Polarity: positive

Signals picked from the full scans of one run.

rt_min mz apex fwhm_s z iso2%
17.27 520.481 3.1e1 6 - -
17.27 625.637 2.9e1 3 - -
17.27 675.516 1.9e1 4 - -
17.27 488.374 1.3e1 5 - -
17.28 607.604 4.7e1 3 - -
17.28 595.598 4.6e1 3 - -
17.28 441.294 3.8e1 5 - -
17.28 217.105 2.7e1 3 - -
17.28 675.650 2.5e1 5 - -
17.28 742.710 1.4e1 5 - -
17.28 644.587 4.9e1 5 1 -
17.28 560.504 3.8e1 6 - -
17.28 445.313 2.9e1 5 - -
17.28 639.663 1.9e1 4 - -
17.29 443.334 4.9e1 4 - -
17.29 524.515 4.8e1 2 - -
17.29 643.584 3.2e1 8 - -
17.29 429.315 3.1e1 7 - -
17.30 588.534 4.6e1 4 - -
17.30 621.606 4.2e1 6 - -
17.30 534.502 3.5e1 4 - -
17.30 722.502 3.4e1 3 - -
17.30 555.548 2.0e1 5 - -
17.30 366.319 2.0e1 10 - -
17.31 743.509 4.3e1 8 - -
17.31 548.506 4.0e1 7 - -
17.31 1347.863 3.3e1 4 - -
17.31 555.426 2.0e1 3 - -
17.31 341.269 1.8e1 4 - -
17.31 1357.909 1.8e1 2 - -
17.32 567.563 4.4e1 5 - -
17.32 637.636 3.8e1 6 - -
17.32 129.988 2.7e1 20 - -
17.32 711.532 2.1e1 5 - -
17.33 579.554 4.9e1 5 - -
17.33 524.503 4.3e1 5 - -
17.33 525.501 3.5e1 4 - -
17.33 102.127 3.4e1 14 - -
17.33 845.631 2.9e1 6 - -
17.33 226.953 2.4e1 6 - -
17.33 558.479 1.9e1 4 - -
17.33 464.410 1.3e1 8 - -
17.33 583.593 3.4e1 6 - -
17.33 584.613 2.6e1 4 - -
17.34 102.130 3.2e1 4 - -
17.35 586.515 3.6e1 3 - -
17.35 487.356 3.5e1 7 - -
17.35 684.639 3.1e1 5 - -
17.35 406.332 2.9e1 5 - -
17.35 706.698 2.6e1 3 - -
17.35 724.670 2.1e1 3 - -
17.36 550.531 5.0e1 6 - -
17.36 642.582 4.6e1 4 - -
17.36 678.679 4.3e1 4 - -
17.36 635.620 4.1e1 14 - -
17.36 649.632 3.6e1 4 - -
17.36 612.555 3.2e1 3 - -
17.36 626.547 2.9e1 5 - -
17.36 598.506 2.7e1 5 - -
17.36 158.968 1.3e1 3 - -
17.37 401.290 4.3e1 7 - -
17.37 526.528 4.1e1 5 - -
17.37 556.563 3.8e1 6 - -
17.37 508.476 3.1e1 4 - -
17.37 732.712 2.7e1 3 - -
17.37 525.508 2.6e1 3 - -
17.37 478.429 1.1e1 3 - -
17.38 602.545 5.0e1 8 - -
17.38 570.601 2.9e1 3 - -
17.38 645.599 2.6e1 3 - -
17.38 705.688 1.8e1 4 - -
17.39 607.585 5.0e1 11 - -
17.39 548.512 4.1e1 5 - -
17.39 385.297 2.8e1 4 - -
17.39 105.956 1.1e1 7 - -
17.39 621.599 4.2e1 5 - -
17.39 551.524 4.2e1 13 - -
17.39 523.493 3.0e1 5 - -
17.39 371.280 1.9e1 4 - -
17.39 746.648 1.6e1 5 - -
17.39 687.672 1.6e1 5 - -
17.40 537.513 3.3e1 8 - -
17.41 524.513 4.3e1 8 - -
17.41 510.494 3.8e1 13 - -
17.41 672.633 3.8e1 2 - -
17.41 494.468 2.6e1 8 - -
17.41 519.451 2.5e1 7 - -
17.42 535.492 3.8e1 8 - -
17.42 586.516 3.7e1 4 - -
17.42 558.482 2.5e1 4 - -
17.42 452.410 1.7e1 4 - -
17.43 595.594 4.6e1 4 - -
17.43 651.641 3.9e1 6 - -
17.43 572.514 3.8e1 4 - -
17.43 677.652 3.0e1 5 - -
17.43 498.492 2.0e1 7 - -
17.43 514.531 1.8e1 5 - -
17.43 742.476 1.4e1 4 - -
17.44 678.678 4.5e1 10 - -
17.44 581.573 4.1e1 6 - -
17.44 413.273 3.4e1 6 - -
17.44 625.643 2.9e1 3 - -
17.44 569.579 2.4e1 5 - -
17.44 685.196 2.1e1 3 - -
17.44 591.551 3.9e1 4 - -
17.44 747.533 3.0e1 4 - -
17.44 313.235 2.8e1 4 - -
17.44 585.488 2.6e1 11 - -
17.44 706.599 2.4e1 5 - -
17.44 571.476 2.3e1 5 - -
17.45 581.564 4.4e1 12 - -
17.45 597.595 3.1e1 14 - -
17.45 399.309 3.0e1 3 - -
17.46 589.532 4.4e1 25 - -
17.46 661.636 3.4e1 4 - -
17.46 599.507 3.3e1 5 - -
17.46 575.528 3.2e1 6 - -
17.46 102.093 1.7e1 5 - -
17.46 527.425 1.5e1 4 - -
17.47 445.309 3.4e1 8 - -
17.47 539.524 3.4e1 8 - -
17.47 217.109 3.3e1 7 - -
17.47 525.503 3.0e1 7 - -
17.47 273.164 2.9e1 8 - -
17.47 559.490 2.9e1 10 - -
17.47 124.085 1.4e1 7 - -
17.48 565.543 5.1e1 10 - -
17.48 401.282 4.9e1 7 - -
17.48 698.211 4.3e1 5 - -
17.48 688.669 3.5e1 4 - -
17.48 385.291 3.4e1 4 - -
17.48 663.654 3.3e1 7 - -
17.48 556.566 2.7e1 3 - -
17.48 526.424 2.6e1 4 - -
17.48 506.467 2.4e1 6 - -
17.48 136.018 1.4e1 5 - -
17.49 595.587 4.6e1 7 - -
17.49 541.543 2.6e1 10 - -
17.49 746.737 1.7e1 4 - -
17.49 484.481 1.6e1 6 - -
17.49 480.449 1.6e1 3 - -
17.50 588.535 4.6e1 4 - -
17.50 406.327 2.7e1 7 - -
17.50 112.087 2.3e1 4 - -
17.50 341.269 1.7e1 5 - -
17.50 534.486 4.3e1 7 - -
17.50 659.605 3.8e1 8 - -
17.50 615.544 3.5e1 7 - -
17.50 661.628 2.7e1 5 - -
17.51 182.189 4.9e1 15 - -
17.51 522.499 4.9e1 12 - -
17.51 573.498 3.0e1 5 - -
17.51 685.195 2.6e1 5 - -
17.51 731.690 2.1e1 5 - -
17.52 666.675 3.9e1 5 - -
17.52 649.623 3.8e1 4 - -
17.52 686.653 3.7e1 7 - -
17.52 642.585 3.5e1 5 - -
17.52 406.321 2.7e1 7 - -
17.52 664.438 2.5e1 5 - -
17.52 509.468 2.4e1 6 - -
17.52 680.459 2.1e1 4 - -
17.52 748.732 1.3e1 4 - -
17.53 591.552 4.9e1 4 - -
17.53 674.644 4.8e1 3 - -
17.53 532.487 2.6e1 5 - -
17.53 459.324 1.4e1 7 - -
17.54 644.593 4.3e1 9 - -
17.54 512.507 4.1e1 6 - -
17.54 313.233 3.4e1 18 - -
17.54 626.650 2.5e1 3 - -
17.54 466.425 1.7e1 4 - -
17.55 560.506 4.0e1 11 - -
17.55 597.607 3.1e1 6 - -
17.55 537.515 3.1e1 7 - -
17.55 559.480 2.8e1 6 - -
17.55 714.693 2.4e1 4 - -
17.55 501.405 1.7e1 9 - -
17.55 764.538 4.4e1 6 - -
17.55 588.529 4.3e1 5 - -
17.55 357.261 4.3e1 3 - -
17.55 487.365 2.9e1 13 - -
17.56 530.441 1.5e1 3 - -
17.57 617.567 4.9e1 9 - -
17.57 561.502 3.0e1 6 - -
17.57 508.476 2.9e1 6 - -
17.57 661.642 2.7e1 7 - -
17.57 371.270 2.7e1 5 - -
17.57 112.085 2.3e1 3 - -
17.57 795.539 1.3e1 5 - -
17.58 401.289 4.1e1 8 - -
17.58 656.600 3.8e1 4 - -
17.58 102.128 3.7e1 8 - -
17.58 702.680 3.5e1 3 - -
17.58 128.143 3.1e1 3 - -
17.58 327.246 1.6e1 6 - -
17.58 261.130 1.4e1 6 - -
17.59 413.272 4.9e1 13 - -
17.59 145.983 3.7e1 8 - -
17.60 443.330 3.7e1 12 - -
